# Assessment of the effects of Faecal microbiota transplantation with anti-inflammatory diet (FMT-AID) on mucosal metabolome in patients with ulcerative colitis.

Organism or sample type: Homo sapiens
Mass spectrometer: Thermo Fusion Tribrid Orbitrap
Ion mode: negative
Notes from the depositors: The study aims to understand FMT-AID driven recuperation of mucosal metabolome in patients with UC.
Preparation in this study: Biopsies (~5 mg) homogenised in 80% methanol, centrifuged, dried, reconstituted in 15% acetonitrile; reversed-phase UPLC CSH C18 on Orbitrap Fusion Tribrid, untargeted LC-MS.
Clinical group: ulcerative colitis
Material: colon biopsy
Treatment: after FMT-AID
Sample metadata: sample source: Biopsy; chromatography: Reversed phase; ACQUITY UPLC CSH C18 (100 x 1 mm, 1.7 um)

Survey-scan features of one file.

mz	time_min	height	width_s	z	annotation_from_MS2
130.958	0.61	4.2e5	5	-
225.062	0.64	6.3e6	9	1
154.062	0.64	1.1e6	7	-	histidine, C6H9N3O2 [M-H]-
173.104	0.64	9.4e5	7	-	C6H13N4O2-
241.092	0.64	3.4e5	5	-
275.956	0.64	2.6e5	9	-
164.957	0.64	2.0e5	7	-
124.007	0.67	1.8e7	9	1	C2H7NO3S [M-H]-
118.051	0.67	2.9e6	5	-	C4H9NO3 [M-H]-
140.012	0.67	2.1e6	11	-
214.049	0.67	1.7e6	9	1	C5H13NO6P-
228.064	0.67	8.8e5	7	-	C6H15NO6P-
203.021	0.67	7.0e5	5	-
325.125	0.67	6.1e5	5	-
284.099	0.67	5.4e5	7	-
131.046	0.67	4.9e5	7	-
144.047	0.67	4.0e5	9	-
127.051	0.67	2.8e5	5	-
74.025	0.67	2.7e5	7	-
168.043	0.67	2.7e5	9	-
161.045	0.67	2.4e5	12	-
302.101	0.67	2.0e5	7	-
307.074	0.67	1.9e5	7	-
146.046	0.70	6.9e7	5	1	C5H8NO4-
132.030	0.70	2.9e7	5	1	C4H6NO4-
105.017	0.70	4.0e6	7	1
128.035	0.70	3.8e6	7	-
293.067	0.70	3.4e6	5	-
177.019	0.70	3.3e6	5	-
292.070	0.70	2.6e6	5	-
174.024	0.70	2.4e6	7	-
176.023	0.70	2.2e6	5	-
307.042	0.70	1.9e6	5	-
337.073	0.70	1.8e6	5	-
102.056	0.70	1.8e6	5	-
336.077	0.70	1.6e6	7	-
179.056	0.70	1.6e6	9	1
205.052	0.70	1.6e6	7	-
249.022	0.70	1.1e6	7	-	C4H13N2O6S2-
174.088	0.70	1.1e6	7	-
380.084	0.70	9.8e5	5	-
173.028	0.70	8.5e5	7	-
88.040	0.70	7.6e5	11	-
367.105	0.70	7.4e5	5	-
202.079	0.70	7.2e5	11	1
249.059	0.70	6.5e5	5	-
335.081	0.70	5.9e5	5	-
319.063	0.70	5.7e5	5	-
175.026	0.70	5.7e5	5	-
318.066	0.70	5.4e5	5	-
217.049	0.70	4.9e5	5	-
326.109	0.70	4.2e5	5	-
115.004	0.70	4.0e5	7	-
304.071	0.70	3.7e5	7	-
323.077	0.70	3.6e5	7	-
259.060	0.70	3.6e5	5	-
131.013	0.70	3.4e5	5	-
362.073	0.70	3.3e5	5	-
192.035	0.70	3.3e5	9	-
248.062	0.70	3.1e5	7	-
320.075	0.70	2.9e5	7	-
131.082	0.70	2.8e5	9	-
130.017	0.70	2.6e5	5	-
147.043	0.70	2.5e5	5	-
149.024	0.70	2.4e5	11	-
113.024	0.70	2.3e5	11	-
299.103	0.70	2.3e5	5	-
119.035	0.70	2.2e5	9	-
189.019	0.70	1.9e5	5	-
407.077	0.70	1.9e5	7	-
79.957	0.70	1.8e5	9	-
356.120	0.70	1.8e5	7	-
317.069	0.70	1.7e5	7	-
239.017	0.70	1.7e5	7	-
143.035	0.70	1.7e5	9	-
215.033	0.73	9.7e6	9	-	C5H12O7P-
96.969	0.73	6.1e6	5	-	H2O4P-
217.030	0.73	3.1e6	9	1
140.994	0.73	2.0e6	9	1
140.976	0.73	1.7e6	9	-
253.991	0.73	1.5e6	7	-
245.043	0.73	1.3e6	9	1
285.019	0.73	1.2e6	7	-
166.973	0.73	1.2e6	7	-
139.997	0.73	9.9e5	9	-
241.029	0.73	9.9e5	7	-
124.982	0.73	7.2e5	9	-
297.998	0.73	6.2e5	5	1
160.935	0.73	5.3e5	9	-
237.989	0.73	4.4e5	7	-
272.065	0.73	3.7e5	9	-
139.980	0.73	3.6e5	9	-
297.001	0.73	2.9e5	5	-
284.023	0.73	2.7e5	5	-
269.024	0.73	2.6e5	5	-
122.966	0.73	2.5e5	7	-
238.992	0.73	2.4e5	5	-
101.024	0.73	2.4e5	14	-
221.047	0.73	2.3e5	7	-
315.030	0.73	2.0e5	7	-
